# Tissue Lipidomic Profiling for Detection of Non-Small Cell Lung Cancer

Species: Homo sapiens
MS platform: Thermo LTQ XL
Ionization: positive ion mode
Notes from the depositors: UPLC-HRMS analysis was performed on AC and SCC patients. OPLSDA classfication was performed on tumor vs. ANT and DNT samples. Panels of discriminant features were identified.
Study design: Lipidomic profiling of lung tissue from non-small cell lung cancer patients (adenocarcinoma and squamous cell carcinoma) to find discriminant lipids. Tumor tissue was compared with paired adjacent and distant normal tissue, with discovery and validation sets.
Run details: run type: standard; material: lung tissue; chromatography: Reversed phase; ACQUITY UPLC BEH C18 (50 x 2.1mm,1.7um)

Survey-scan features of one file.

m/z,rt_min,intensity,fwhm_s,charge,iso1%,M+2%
161.0822,11.33,9.9e4,11,-,-,-
166.0863,11.35,1.0e5,9,-,-,-
190.9793,11.37,1.1e5,14,-,-,-
116.0821,11.37,9.4e4,12,-,-,-
332.2197,11.39,1.1e5,11,-,-,-
496.4210,11.39,9.2e4,22,-,-,-
327.2013,11.39,9.0e4,8,-,-,-
636.9001,11.41,1.4e5,40,-,-,-
146.0924,11.41,1.3e5,53,-,-,-
153.0910,11.41,1.0e5,24,-,-,-
800.6333,11.41,1.0e5,18,-,-,-
123.0919,11.41,1.0e5,6,-,-,-
313.2139,11.41,9.7e4,25,-,-,-
135.0553,11.41,8.9e4,15,-,-,-
186.1489,11.41,7.9e4,15,-,-,-
267.0951,11.43,1.3e5,27,-,-,-
295.2267,11.43,1.3e5,18,-,-,-
154.0975,11.43,1.1e5,20,-,-,-
146.0812,11.43,9.5e4,15,-,-,-
256.2269,11.43,9.3e4,11,-,-,-
197.0372,11.43,8.7e4,6,-,-,-
131.1625,11.45,1.2e5,92,-,-,-
143.1179,11.45,1.2e5,21,-,-,-
144.0656,11.45,1.1e5,14,-,-,-
328.2846,11.45,1.0e5,7,-,-,-
177.1023,11.47,1.5e5,481,-,-,-
517.3113,11.47,1.3e5,168,-,-,-
213.1597,11.47,1.3e5,123,-,-,-
736.5427,11.47,1.2e5,11,-,-,-
116.0709,11.47,1.2e5,22,-,-,-
313.2737,11.47,1.2e5,28,-,-,-
707.4912,11.47,1.1e5,21,-,-,-
363.3298,11.47,1.1e5,36,-,-,-
150.0914,11.47,1.1e5,28,-,-,-
379.3014,11.47,1.1e5,46,-,-,-
773.5742,11.47,1.1e5,12,-,-,-
409.3118,11.47,1.0e5,29,-,-,-
121.1271,11.47,1.0e5,35,-,-,-
586.5404,11.49,2.1e5,14,-,-,-
749.5460,11.49,1.5e5,26,-,-,-
695.4992,11.49,1.4e5,69,-,-,-
111.0921,11.49,1.4e5,56,-,-,-
409.3388,11.49,1.3e5,246,-,-,-
617.5121,11.49,1.3e5,32,-,-,-
127.0868,11.49,1.1e5,21,-,-,-
435.3275,11.49,1.1e5,26,-,-,-
797.6333,11.51,1.4e5,11,-,-,-
186.1853,11.51,1.2e5,78,-,-,-
250.0798,11.51,1.0e5,42,-,-,-
270.2792,11.51,8.6e4,14,-,-,-
682.4869,11.53,1.4e5,59,-,-,-
337.3295,11.53,1.3e5,29,-,-,-
974.8360,11.53,1.0e5,11,-,-,-
449.1176,11.53,9.9e4,20,-,-,-
195.1592,11.55,1.4e5,64,-,-,-
587.5462,11.55,1.2e5,16,-,-,-
495.3318,11.55,1.2e5,73,-,-,-
291.2724,11.55,1.0e5,16,-,-,-
173.0805,11.57,1.5e5,45,-,-,-
283.2825,11.57,1.3e5,86,-,-,-
570.4577,11.57,1.1e5,11,-,-,-
259.0393,11.57,1.0e5,25,-,-,-
361.3659,11.57,9.5e4,8,-,-,-
155.1067,11.57,9.3e4,5,-,-,-
556.4423,11.59,1.3e5,81,-,-,-
332.2196,11.59,1.2e5,16,-,-,-
242.2841,11.59,1.1e5,8,-,-,-
723.5086,11.59,1.1e5,12,-,-,-
200.1645,11.59,1.1e5,100,-,-,-
154.0975,11.59,1.0e5,15,-,-,-
726.4619,11.59,9.3e4,8,-,-,-
771.6171,11.59,9.0e4,9,-,-,-
765.1799,11.59,8.2e4,6,-,-,-
322.2953,11.60,1.2e5,47,-,-,-
294.2427,11.60,1.1e5,9,-,-,-
828.6189,11.60,9.0e4,16,-,-,-
350.2304,11.60,9.0e4,7,-,-,-
396.2592,11.60,8.4e4,9,-,-,-
503.2961,11.60,7.9e4,9,-,-,-
198.1238,11.62,1.3e5,54,-,-,-
161.0822,11.62,1.2e5,21,-,-,-
113.0713,11.62,1.1e5,5,-,-,-
815.6551,11.62,9.5e4,8,-,-,-
123.0807,11.64,9.5e4,51,-,-,-
109.0765,11.64,9.1e4,13,-,-,-
325.1130,11.66,1.7e5,100,-,-,-
155.1179,11.66,1.5e5,123,-,-,-
169.0972,11.66,1.3e5,16,-,-,-
425.0610,11.66,1.2e5,32,-,-,-
150.1026,11.66,1.2e5,241,-,-,-
237.1527,11.66,9.6e4,5,-,-,-
251.2005,11.68,1.2e5,103,-,-,-
651.5677,11.68,1.0e5,19,-,-,-
157.1224,11.68,9.7e4,8,-,-,-
266.0134,11.68,8.9e4,27,-,-,-
128.0708,11.68,8.2e4,15,-,-,-
548.8479,11.70,1.1e5,12,-,-,-
414.4305,11.70,9.6e4,31,-,-,-
173.0921,11.72,1.2e5,79,-,-,-
162.1026,11.72,9.9e4,7,-,-,-
155.1067,11.72,9.8e4,12,-,-,-
175.0979,11.72,9.7e4,6,-,-,-
229.1799,11.72,7.7e4,14,-,-,-
406.3518,11.74,2.6e5,12,-,-,-
814.6523,11.74,1.5e5,95,-,-,-
236.1677,11.74,1.2e5,6,-,-,-
184.9856,11.74,9.9e4,15,-,-,-
137.0962,11.74,8.0e4,12,-,-,-
489.3136,11.76,1.1e5,16,-,-,-
396.2593,11.76,9.2e4,5,-,-,-
177.1274,11.76,8.0e4,9,-,-,-
517.3114,11.78,1.1e5,36,-,-,-
138.0662,11.78,9.4e4,7,-,-,-
241.2162,11.78,7.3e4,9,-,-,-
494.5295,11.80,1.8e5,13,-,-,-
520.5094,11.80,1.5e5,16,-,-,-
449.1179,11.80,1.1e5,27,-,-,-
256.2997,11.80,1.1e5,11,-,-,-
435.3277,11.80,1.1e5,18,-,-,-
295.2269,11.80,1.0e5,73,-,-,-
548.1624,11.80,9.4e4,9,-,-,-
173.1173,11.80,9.1e4,9,-,-,-
237.1849,11.80,8.7e4,6,-,-,-
168.1019,11.82,1.3e5,44,-,-,-
117.0662,11.82,1.2e5,27,-,-,-
144.0656,11.82,1.2e5,26,-,-,-
151.0867,11.84,1.1e5,22,-,-,-
142.0500,11.84,1.1e5,29,-,-,-
496.4208,11.84,1.0e5,6,-,-,-
361.3658,11.84,1.0e5,8,-,-,-
436.3409,11.84,9.0e4,16,-,-,-
123.0919,11.86,1.1e5,58,-,-,-
183.0918,11.86,1.1e5,20,-,-,-
424.2822,11.86,1.0e5,15,-,-,-
710.6483,11.86,9.0e4,7,-,-,-
259.0393,11.86,8.8e4,11,-,-,-
320.2878,11.86,7.5e4,8,-,-,-
121.1246,11.88,3.3e5,73,-,-,-
411.1056,11.88,1.2e5,27,-,-,-
771.6169,11.88,9.8e4,26,-,-,-
212.1182,11.88,8.0e4,7,-,-,-
446.2542,11.88,7.8e4,6,-,-,-
100.0762,11.90,1.4e5,85,-,-,-
116.0822,11.90,1.3e5,25,-,-,-
284.2279,11.90,1.2e5,100,-,-,-
406.2935,11.90,1.2e5,173,-,-,-
571.1429,11.90,1.1e5,24,-,-,-
758.5909,11.90,9.6e4,11,-,-,-
429.2407,11.90,8.5e4,8,-,-,-
453.1675,11.90,8.5e4,11,-,-,-
253.0497,11.90,7.8e4,5,-,-,-
239.0891,11.90,7.6e4,19,-,-,-
433.0909,11.92,1.3e5,61,-,-,-
313.2139,11.92,1.2e5,24,-,-,-
162.0706,11.92,1.1e5,36,-,-,-
540.4474,11.92,1.0e5,8,-,-,-
313.1988,11.92,9.9e4,14,-,-,-
459.6279,11.92,9.7e4,9,-,-,-
155.0815,11.92,9.4e4,42,-,-,-
548.8477,11.94,1.5e5,6,-,-,-
195.1380,11.94,1.2e5,60,-,-,-
322.3188,11.94,1.1e5,40,-,-,-
270.2428,11.94,9.4e4,21,-,-,-
794.6780,11.94,8.7e4,14,-,-,-
259.1346,11.96,1.1e5,53,-,-,-
227.2118,11.96,1.1e5,47,-,-,-
394.3527,11.96,1.0e5,46,-,-,-
186.1489,11.96,9.2e4,22,-,-,-
332.2198,11.96,8.8e4,8,-,-,-
155.0540,11.96,8.2e4,15,-,-,-
306.3003,11.98,1.2e5,14,-,-,-
131.1625,11.98,1.1e5,49,-,-,-
443.0356,11.98,9.7e4,12,-,-,-
266.1234,11.98,9.5e4,29,-,-,-
480.3535,11.98,9.3e4,15,-,-,-
726.4621,11.98,8.2e4,13,-,-,-
445.2123,12.00,1.5e5,133,-,-,-
304.0245,12.00,1.1e5,45,-,-,-
154.0050,12.00,1.1e5,31,-,-,-
220.1058,12.00,1.0e5,51,-,-,-
731.6273,12.00,1.0e5,31,-,-,-
237.1527,12.00,1.0e5,14,-,-,-
141.0659,12.00,9.5e4,8,-,-,-
614.4841,12.00,8.5e4,18,-,-,-
365.0818,12.02,1.6e5,69,-,-,-
363.3297,12.02,1.1e5,39,-,-,-
109.0765,12.02,1.0e5,31,-,-,-
154.0975,12.02,9.7e4,15,-,-,-
127.0868,12.04,1.1e5,25,-,-,-
571.1433,12.04,1.1e5,20,-,-,-
617.5117,12.04,1.1e5,8,-,-,-
394.3083,12.04,1.0e5,20,-,-,-
204.0545,12.04,8.9e4,7,-,-,-
164.0819,12.04,8.8e4,20,-,-,-
206.0458,12.06,2.6e5,623,-,-,-
236.1677,12.06,1.2e5,11,-,-,-
166.0864,12.08,1.3e5,15,-,-,-
429.3412,12.08,1.3e5,8,-,-,-
185.0921,12.08,1.1e5,27,-,-,-
266.1518,12.08,1.1e5,8,-,-,-
254.2479,12.08,9.8e4,28,-,-,-
161.0822,12.09,1.2e5,15,-,-,-
425.3048,12.09,1.2e5,66,-,-,-
570.4580,12.09,1.1e5,33,-,-,-
285.3346,12.09,9.8e4,9,-,-,-
565.5672,12.09,8.0e4,11,-,-,-
215.1642,12.09,7.4e4,7,-,-,-
173.0812,12.11,1.5e5,33,-,-,-
720.6333,12.11,1.3e5,34,-,-,-
659.4084,12.11,1.2e5,82,-,-,-
624.2363,12.11,1.1e5,27,-,-,-
436.3411,12.11,1.1e5,18,-,-,-
294.2427,12.11,1.0e5,25,-,-,-
180.1019,12.11,9.8e4,20,-,-,-
800.6324,12.11,9.4e4,6,-,-,-
396.2592,12.11,9.3e4,18,-,-,-
446.2541,12.11,8.2e4,11,-,-,-
188.1282,12.11,7.8e4,18,-,-,-
458.2804,12.13,1.1e5,21,-,-,-
207.0725,12.13,9.8e4,40,-,-,-
230.1751,12.13,8.3e4,25,-,-,-
175.0978,12.13,8.1e4,13,-,-,-
116.0822,12.15,9.2e4,9,-,-,-
163.1118,12.15,8.2e4,9,-,-,-
332.2197,12.17,1.2e5,21,-,-,-
433.0901,12.17,1.2e5,13,-,-,-
351.2700,12.17,1.2e5,20,-,-,-
209.0964,12.17,1.0e5,15,-,-,-
292.1277,12.17,9.9e4,13,-,-,-
270.2427,12.17,9.2e4,15,-,-,-
155.0703,12.19,8.6e4,6,-,-,-
523.6008,12.19,8.6e4,11,-,-,-
138.0662,12.21,9.5e4,35,-,-,-
135.0554,12.21,8.4e4,27,-,-,-
272.2582,12.21,8.4e4,12,-,-,-
119.0899,12.23,1.5e5,341,-,-,-
350.2304,12.23,1.2e5,35,-,-,-
322.2953,12.23,1.0e5,16,-,-,-
435.3276,12.23,1.0e5,11,-,-,-
121.1181,12.23,9.5e4,7,-,-,-
123.1268,12.23,9.3e4,14,-,-,-
128.0707,12.23,9.0e4,11,-,-,-
537.1668,12.23,8.8e4,12,-,-,-
429.3404,12.25,8.8e4,14,-,-,-
564.3593,12.25,7.7e4,22,-,-,-
246.2428,12.27,1.4e5,153,-,-,-
750.5615,12.27,1.2e5,34,-,-,-
414.4303,12.27,1.1e5,16,-,-,-
157.1224,12.27,1.1e5,7,-,-,-
150.0762,12.27,1.0e5,19,-,-,-
153.1023,12.27,8.0e4,11,-,-,-
145.9855,12.29,1.3e5,75,-,-,-
565.5669,12.29,9.5e4,12,-,-,-
361.3659,12.31,1.2e5,13,-,-,-
291.2723,12.31,9.3e4,9,-,-,-
288.9220,12.31,8.3e4,8,-,-,-
122.0715,12.33,3.9e5,748,-,-,-
317.1959,12.33,1.4e5,151,-,-,-
1147.3263,12.33,1.3e5,16,1,99,-
136.1122,12.33,8.6e4,22,-,-,-
312.1656,12.33,8.4e4,8,-,-,-
144.0656,12.35,1.2e5,29,-,-,-
266.0134,12.35,9.2e4,24,-,-,-
445.4009,12.35,8.7e4,8,-,-,-
178.1227,12.37,1.3e5,74,-,-,-
181.1223,12.37,1.0e5,24,-,-,-
338.3630,12.37,1.0e5,8,-,-,-
688.6084,12.39,1.5e5,25,-,-,-
1146.3262,12.39,1.3e5,14,-,-,-
337.3296,12.39,1.2e5,62,-,-,-
365.1249,12.39,1.0e5,19,-,-,-
256.2270,12.39,1.0e5,20,-,-,-
155.0703,12.39,8.4e4,13,-,-,-
227.1641,12.39,7.0e4,9,-,-,-
449.0580,12.41,1.4e5,104,-,-,-
306.3004,12.41,1.3e5,18,-,-,-
127.0868,12.41,1.2e5,44,-,-,-
209.0964,12.41,1.2e5,21,-,-,-
116.0709,12.41,1.1e5,38,-,-,-
182.9852,12.43,3.9e5,6,-,-,-
709.5405,12.43,1.7e5,22,-,-,-
922.2906,12.43,1.2e5,13,-,-,-
137.0822,12.43,8.6e4,9,-,-,-
173.0812,12.45,1.5e5,31,-,-,-
151.0866,12.45,1.4e5,19,-,-,-
443.0353,12.45,1.2e5,12,-,-,-
467.1941,12.45,1.2e5,7,-,-,-
425.0611,12.45,1.1e5,15,-,-,-
328.2847,12.45,1.1e5,52,-,-,-
322.3185,12.45,1.0e5,8,-,-,-
146.0812,12.45,9.8e4,9,-,-,-
156.1384,12.45,9.3e4,58,-,-,-
117.0662,12.47,1.3e5,42,-,-,-
142.0499,12.47,1.2e5,16,-,-,-
279.2722,12.47,8.5e4,11,-,-,-
640.6238,12.49,2.4e5,16,1,47,-
771.6169,12.49,1.1e5,25,-,-,-
571.1430,12.49,9.4e4,6,-,-,-
169.0971,12.49,8.8e4,14,-,-,-
311.3139,12.49,7.2e4,9,-,-,-
124.0759,12.51,1.3e5,143,-,-,-
266.1233,12.51,1.2e5,39,-,-,-
150.0914,12.51,1.1e5,27,-,-,-
600.4687,12.51,8.2e4,13,-,-,-
172.2059,12.53,2.1e5,718,-,-,-
614.8871,12.53,1.9e5,91,-,-,-
167.1067,12.53,1.2e5,111,-,-,-
433.0904,12.53,1.2e5,24,-,-,-
800.6338,12.53,1.0e5,8,-,-,-
190.0498,12.53,9.4e4,8,-,-,-
453.1673,12.53,8.5e4,7,-,-,-
437.1935,12.55,2.6e5,283,-,-,-
186.1853,12.55,1.2e5,61,-,-,-
195.1591,12.55,1.2e5,42,-,-,-
548.1623,12.55,1.2e5,42,-,-,-
183.0917,12.55,1.0e5,27,-,-,-
780.6675,12.55,9.7e4,21,-,-,-
429.3404,12.55,9.7e4,21,-,-,-
368.1132,12.55,8.7e4,16,-,-,-
250.0797,12.55,8.4e4,11,-,-,-
198.1237,12.57,1.2e5,45,-,-,-
435.3277,12.57,1.2e5,12,-,-,-
137.0961,12.57,1.2e5,13,-,-,-
394.3527,12.57,1.0e5,9,-,-,-
172.1696,12.57,9.5e4,13,-,-,-
256.2997,12.58,8.8e4,7,-,-,-
154.0050,12.60,9.8e4,7,-,-,-
734.6487,12.62,1.2e5,16,-,-,-
146.0924,12.62,1.1e5,61,-,-,-
184.9856,12.64,1.4e5,9,-,-,-
113.0713,12.64,1.3e5,87,-,-,-
922.2900,12.64,1.3e5,22,-,-,-
100.0762,12.64,1.2e5,60,-,-,-
162.0705,12.64,1.1e5,33,-,-,-
157.1224,12.64,9.5e4,16,-,-,-
360.1330,12.64,9.3e4,11,-,-,-
396.2593,12.66,1.1e5,47,-,-,-
195.1380,12.66,1.0e5,22,-,-,-
449.1178,12.66,9.9e4,12,-,-,-
636.9001,12.68,1.3e5,51,-,-,-
371.3156,12.68,1.2e5,22,-,-,-
256.2270,12.68,8.6e4,8,-,-,-
425.0611,12.68,8.1e4,11,-,-,-
172.0968,12.68,8.1e4,11,-,-,-
496.4213,12.70,9.7e4,8,-,-,-
565.5670,12.70,9.7e4,7,-,-,-
924.2892,12.70,9.7e4,16,-,-,-
116.0822,12.70,9.6e4,29,-,-,-
383.3311,12.70,8.9e4,11,-,-,-
651.5676,12.70,8.8e4,12,-,-,-
173.0921,12.72,1.4e5,41,-,-,-
151.0866,12.72,1.2e5,24,-,-,-
168.1019,12.72,1.2e5,26,-,-,-
190.0499,12.72,1.0e5,7,-,-,-
352.2460,12.72,1.0e5,9,-,-,-
726.4620,12.72,9.9e4,14,-,-,-
923.2906,12.72,9.4e4,15,-,-,-
758.5905,12.72,8.9e4,15,-,-,-
164.0819,12.72,8.6e4,12,-,-,-
460.2942,12.72,8.3e4,13,-,-,-
272.2583,12.72,8.3e4,7,-,-,-
357.0081,12.74,1.2e5,105,-,-,-
146.0812,12.74,1.1e5,14,-,-,-
269.2474,12.74,8.4e4,11,-,-,-
137.0250,12.76,8.1e4,9,-,-,-
200.1645,12.78,1.1e5,26,-,-,-
150.0762,12.78,9.1e4,21,-,-,-
123.0805,12.78,9.0e4,32,-,-,-
254.2478,12.78,7.8e4,8,-,-,-
127.0391,12.80,1.2e5,54,-,-,-
266.0133,12.80,1.1e5,13,-,-,-
185.0234,12.80,1.1e5,101,-,-,-
180.1019,12.80,9.7e4,11,-,-,-
556.4423,12.80,9.4e4,11,-,-,-
363.3297,12.80,8.7e4,12,-,-,-
709.3792,12.82,1.2e5,14,-,-,-
138.0662,12.82,1.2e5,18,-,-,-
306.3002,12.82,1.2e5,22,-,-,-
830.4541,12.82,1.1e5,7,-,-,-
686.2017,12.84,1.3e5,75,-,-,-
414.4305,12.84,9.4e4,24,-,-,-
152.0819,12.84,9.3e4,9,-,-,-
548.1621,12.86,1.4e5,22,-,-,-
136.1121,12.86,1.2e5,24,-,-,-
267.0951,12.88,1.2e5,74,-,-,-
162.0705,12.88,1.2e5,20,-,-,-
144.0656,12.88,1.1e5,12,-,-,-
291.2722,12.88,9.9e4,18,-,-,-
172.1696,12.90,1.1e5,14,-,-,-
274.1051,12.90,1.1e5,11,-,-,-
332.2196,12.90,1.1e5,16,-,-,-
411.1056,12.90,1.0e5,15,-,-,-
450.0831,12.90,8.6e4,20,-,-,-
109.0764,12.90,8.3e4,8,-,-,-
129.1024,12.92,1.4e5,27,-,-,-
141.1022,12.92,1.3e5,108,-,-,-
151.0353,12.92,1.1e5,16,-,-,-
128.0708,12.92,1.0e5,14,-,-,-
190.9793,12.92,9.7e4,14,-,-,-
327.2014,12.92,9.4e4,18,-,-,-
